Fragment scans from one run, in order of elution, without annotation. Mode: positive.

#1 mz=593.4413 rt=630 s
79.0651:246 87.0446:635 99.0814:534 108.0859:999 115.0765:462 117.0917:912 137.1075:336 157.1222:573 175.1337:623 233.1776:318 389.2525:460 447.2956:643 505.3347:507 563.3762:379

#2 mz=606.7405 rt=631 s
154.0571:234 155.0780:540 174.0722:999 175.0723:282 203.0937:623 204.0940:348 232.1138:558 233.1138:293 249.0632:332 261.1333:370 262.1335:240 389.2531:249 505.3347:250 597.3146:266

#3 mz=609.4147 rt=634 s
117.0921:86 133.0851:99 155.0788:89 174.0728:227 175.0709:90 175.1328:71 203.0932:147 232.1149:213 249.0661:147 389.2526:96 447.2896:76 505.3306:76 563.3788:77 609.4168:999

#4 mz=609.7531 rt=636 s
89.0577:90 108.0872:79 115.0760:104 117.0918:177 133.0865:112 174.0734:141 175.0730:87 175.1352:166 203.0929:106 204.0897:95 261.1362:79 447.2920:92 563.3831:93 609.7512:999

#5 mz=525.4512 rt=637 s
522.5983:133 523.5568:19 523.6083:61 525.4511:999

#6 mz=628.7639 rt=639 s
155.0783:58 157.1035:54 174.0733:100 203.0923:55 232.1133:91 317.1741:85 389.2487:95 409.2706:61 447.2924:102 505.3372:95 563.3828:77 621.4183:64 625.5045:85 628.7635:999

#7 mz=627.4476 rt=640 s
117.0909:91 155.0790:113 174.0727:145 203.0939:97 232.1176:111 389.2509:90 447.2958:117 467.3145:101 505.3380:83 563.3801:103 621.4209:84 624.0355:999 625.0371:152 625.5079:157

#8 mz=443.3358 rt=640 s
179.0648:31 259.0349:27 315.0933:33 333.1097:25 389.1742:82 390.1753:22 441.3160:47 441.3669:21 443.3363:999

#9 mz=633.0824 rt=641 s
174.0728:326 203.0934:237 209.0312:199 232.1146:190 249.0654:310 261.1341:185 307.1035:180 365.1455:208 505.3358:176 563.3795:258 621.4213:246 629.4337:999 629.7659:767 630.1008:349

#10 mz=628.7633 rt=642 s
117.0910:72 155.0797:55 174.0714:74 175.1345:56 203.0926:71 232.1156:70 249.0648:58 389.2509:72 409.2704:57 447.2944:99 505.3361:78 563.3769:70 621.4208:87 628.7643:999

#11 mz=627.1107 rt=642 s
117.0916:106 155.0786:100 174.0738:126 203.0945:123 232.1151:93 389.2501:98 409.2692:93 447.2949:146 505.3342:104 542.0121:95 621.4193:106 623.0358:90 624.0358:999 625.0414:131

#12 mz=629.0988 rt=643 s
117.0905:55 174.0731:80 203.0937:41 232.1144:55 249.0638:41 261.1368:55 380.2474:40 389.2534:91 438.2899:45 447.2930:87 505.3365:71 563.3753:69 621.4197:83 629.0977:999

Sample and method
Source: Homo sapiens
MS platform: maXis
Preparation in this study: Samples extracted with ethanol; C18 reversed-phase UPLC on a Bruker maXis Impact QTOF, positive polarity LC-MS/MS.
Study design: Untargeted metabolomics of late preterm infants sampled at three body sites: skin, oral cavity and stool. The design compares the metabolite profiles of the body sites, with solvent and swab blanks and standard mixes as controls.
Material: oral cavity swab
Method: C18 RP-UPLC maXis Impact positive mode
Clinical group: healthy late preterm infant
